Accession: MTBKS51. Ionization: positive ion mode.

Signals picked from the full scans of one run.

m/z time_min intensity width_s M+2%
716.616 0.79 7.6e2 2 -
632.652 0.79 7.5e2 2 -
718.612 0.79 5.3e2 2 -
800.578 0.79 5.0e2 2 -
634.652 0.79 4.8e2 2 -
806.543 0.79 3.7e2 2 -
638.619 0.79 3.7e2 2 -
808.538 0.79 3.3e2 2 -
470.691 0.79 2.9e2 2 -
206.883 0.80 1.7e3 3 -
122.924 0.80 1.1e3 4 -
542.732 0.80 8.0e2 3 -
458.770 0.80 6.1e2 3 -
208.886 0.80 5.8e2 4 -
544.731 0.80 4.6e2 3 -
460.771 0.80 3.4e2 3 -
124.924 0.80 1.9e2 4 -
251.033 0.80 6.3e2 4 -
706.597 0.80 2.1e2 2 -
786.597 0.80 1.5e2 3 -
181.962 0.81 9.3e2 2 -
208.974 0.81 6.6e2 3 -
112.896 0.81 5.4e2 2 -
114.894 0.81 3.0e2 2 -
253.031 0.81 2.4e2 3 -
222.988 0.82 1.2e3 2 -
175.113 0.83 2.0e3 3 -
213.075 0.83 6.0e2 2 -
323.940 0.83 4.3e2 2 -
296.067 0.83 4.1e2 2 -
616.660 0.83 1.8e2 3 -
139.915 0.84 6.5e2 2 -
147.076 0.85 4.2e2 8 -
104.100 0.85 6.8e2 3 -
105.113 0.85 1.4e2 4 -
219.026 0.86 4.8e2 4 12
148.060 0.86 3.9e2 4 -
214.060 0.86 2.8e2 2 -
174.896 0.86 1.4e2 5 -
159.077 0.87 1.7e2 3 -
